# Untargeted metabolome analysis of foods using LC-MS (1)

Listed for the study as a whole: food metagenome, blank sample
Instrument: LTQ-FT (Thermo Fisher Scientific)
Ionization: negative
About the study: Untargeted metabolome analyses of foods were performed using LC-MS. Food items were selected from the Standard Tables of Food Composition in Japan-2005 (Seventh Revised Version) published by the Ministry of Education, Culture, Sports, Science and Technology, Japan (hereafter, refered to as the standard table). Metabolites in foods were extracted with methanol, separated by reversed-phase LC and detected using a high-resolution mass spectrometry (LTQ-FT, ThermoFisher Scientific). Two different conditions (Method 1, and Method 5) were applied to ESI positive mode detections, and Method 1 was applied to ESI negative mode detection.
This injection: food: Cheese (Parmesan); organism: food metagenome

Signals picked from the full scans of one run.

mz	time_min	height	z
869.542	52.18	1.6e4	-
1239.151	52.18	1.4e4	2
1149.148	52.18	1.2e4	-
654.326	52.21	5.8e4	1
1231.122	52.21	5.2e4	2
1269.206	52.21	2.8e4	2
1244.631	52.21	2.1e4	2
864.431	52.21	1.3e4	-
1241.093	52.21	1.2e4	-
1321.690	52.24	3.7e4	2
613.840	52.24	3.6e4	-
789.221	52.24	2.9e4	-
552.459	52.24	2.7e4	-
1307.669	52.24	2.4e4	1
394.617	52.24	2.4e4	-
424.968	52.24	2.2e4	-
1064.548	52.24	2.1e4	-
1224.125	52.24	2.0e4	2
460.382	52.24	1.8e4	-
502.234	52.24	1.4e4	-
845.085	52.24	1.4e4	-
1371.737	52.24	1.2e4	-
539.599	52.24	1.1e4	-
539.589	52.24	1.1e4	-
690.568	52.27	3.9e4	-
690.544	52.27	1.6e4	-
1213.187	52.27	1.5e4	2
1104.895	52.27	1.4e4	-
1432.686	52.27	1.3e4	-
1354.018	52.27	1.2e4	-
1314.149	52.30	2.6e4	2
1225.125	52.30	1.8e4	-
424.972	52.30	1.4e4	-
1214.583	52.33	2.8e4	-
1321.187	52.33	2.7e4	1
930.513	52.33	2.1e4	-
1381.103	52.33	1.8e4	-
920.752	52.33	1.4e4	-
1240.092	52.33	1.3e4	2
1246.136	52.33	1.2e4	-
1432.652	52.33	1.2e4	-
1129.418	52.33	1.1e4	-
985.982	52.36	6.4e4	2
424.977	52.36	1.2e4	-
1431.818	52.36	1.2e4	-
931.531	52.39	3.9e4	1
846.452	52.39	2.6e4	2
1353.761	52.39	1.6e4	-
1330.255	52.39	1.1e4	2
1447.280	52.43	5.5e4	2
1132.560	52.43	4.1e4	2
1011.517	52.43	2.4e4	-
1354.261	52.43	1.2e4	-
1012.018	52.43	1.2e4	-
967.960	52.43	1.1e4	2
337.123	52.47	1.6e4	-
666.249	52.47	1.2e4	-
788.940	52.50	1.7e4	2
964.514	52.57	2.5e4	1
1334.620	52.57	1.3e4	-
1316.742	52.61	3.1e4	2
1334.285	52.61	1.4e4	1
782.482	52.65	5.0e4	1
923.486	52.65	4.4e4	1
732.873	52.65	3.5e4	2
690.550	52.65	2.7e4	-
552.444	52.65	1.8e4	-
367.130	52.65	1.3e4	-
1077.590	52.69	1.5e4	2
1099.644	52.69	1.3e4	2
460.372	52.69	1.2e4	-
1101.062	52.73	2.1e4	-
394.612	52.73	1.4e4	-
1133.594	52.73	1.2e4	2
285.182	52.77	1.1e4	-
1131.100	52.81	1.6e4	2
690.583	52.81	1.2e4	-
613.851	52.81	1.2e4	-
910.974	52.87	3.0e4	2
1165.635	52.87	1.8e4	2
373.198	52.87	1.4e4	-
899.507	52.91	3.0e4	1
1212.687	52.91	1.4e4	-
1097.085	52.94	4.0e4	2
1098.532	52.94	2.9e4	-
1252.656	52.94	1.3e4	2
308.198	52.97	2.8e4	1
981.907	52.97	1.6e4	2
1399.733	52.97	1.5e4	2
1036.610	53.00	6.3e4	1
1322.679	53.00	5.5e4	1
746.869	53.00	5.2e4	2
1213.159	53.00	1.6e4	1
1346.241	53.04	1.8e4	2
1289.144	53.04	1.5e4	2
552.449	53.07	1.3e4	-
1481.766	53.11	2.8e4	2
1189.100	53.11	2.7e4	2
1042.523	53.11	2.3e4	2
717.867	53.11	2.1e4	2
940.431	53.14	3.6e4	2
644.319	53.14	3.2e4	1
613.800	53.14	1.6e4	-
690.523	53.14	1.6e4	-
658.248	53.14	1.5e4	-
631.392	53.18	2.1e4	1
1205.657	53.21	2.4e4	1
1040.496	53.28	4.3e4	1
1005.491	53.28	2.4e4	-
460.372	53.33	1.2e4	-
613.808	53.37	3.5e4	-
424.943	53.37	1.9e4	-
460.354	53.37	1.4e4	-
1005.471	53.37	1.3e4	-
1395.127	53.37	1.3e4	2
1440.793	53.41	5.8e4	2
690.563	53.41	3.2e4	-
613.836	53.41	3.0e4	-
789.213	53.41	2.5e4	-
424.965	53.41	1.8e4	-
552.454	53.41	1.8e4	-
615.797	53.41	1.7e4	-
480.494	53.41	1.6e4	-
1420.712	53.41	1.5e4	-
394.610	53.41	1.5e4	-
517.348	53.41	1.2e4	-
690.531	53.44	3.7e4	-
690.519	53.44	3.4e4	-
959.688	53.44	3.3e4	-
561.199	53.44	3.2e4	-
563.838	53.44	2.9e4	-
673.226	53.44	2.8e4	-
552.427	53.44	2.5e4	-
552.419	53.44	2.1e4	-
520.718	53.44	1.8e4	-
560.762	53.44	1.8e4	-
394.593	53.44	1.8e4	-
674.488	53.44	1.7e4	-
1045.540	53.44	1.7e4	1
1478.302	53.44	1.5e4	2
841.133	53.44	1.5e4	-
520.467	53.44	1.5e4	2
1354.019	53.44	1.4e4	-
502.203	53.44	1.3e4	-
517.969	53.44	1.2e4	-
562.956	53.48	4.5e4	-
1427.277	53.48	3.4e4	2
1122.373	53.48	2.1e4	-
1125.887	53.48	1.9e4	-
1348.938	53.48	1.5e4	-
1343.901	53.48	1.5e4	-
520.342	53.48	1.5e4	-
482.104	53.48	1.3e4	-
920.702	53.48	1.3e4	-
1414.195	53.48	1.3e4	2
481.781	53.48	1.3e4	-
518.093	53.48	1.2e4	2
394.600	53.48	1.1e4	-
690.545	53.51	3.5e4	-
613.819	53.51	3.2e4	-
789.194	53.51	2.5e4	-
552.438	53.51	2.5e4	-
394.604	53.51	1.9e4	-
424.954	53.51	1.9e4	-
920.722	53.51	1.5e4	-
460.367	53.51	1.4e4	-
1483.809	53.51	1.3e4	2
1104.852	53.51	1.3e4	-
502.218	53.51	1.2e4	-
816.465	53.55	2.5e4	1
552.442	53.55	2.0e4	-
1280.679	53.55	1.8e4	1
424.958	53.55	1.6e4	-
1381.060	53.55	1.5e4	-
1108.611	53.55	1.5e4	2
502.222	53.55	1.1e4	-
1233.652	53.59	1.5e4	-
1177.645	53.68	6.1e4	2
552.424	53.74	1.2e4	-
1373.722	53.78	3.9e4	1
1222.143	53.78	2.9e4	2
631.391	53.78	1.6e4	1
789.172	53.78	1.4e4	-
686.357	53.78	1.2e4	-
525.230	53.81	5.7e4	1
1270.149	53.81	2.1e4	2
789.183	53.81	1.8e4	-
1156.577	53.81	1.4e4	2
1381.034	53.81	1.4e4	-
690.518	53.85	2.5e4	-
613.795	53.85	2.4e4	-
789.156	53.85	1.8e4	-
552.415	53.85	1.7e4	-
394.586	53.85	1.3e4	-
424.939	53.85	1.2e4	-
1254.620	53.89	5.5e4	1
1054.521	53.97	2.5e4	1
731.371	53.97	1.9e4	2
880.957	54.01	6.4e4	2
872.524	54.01	1.3e4	1
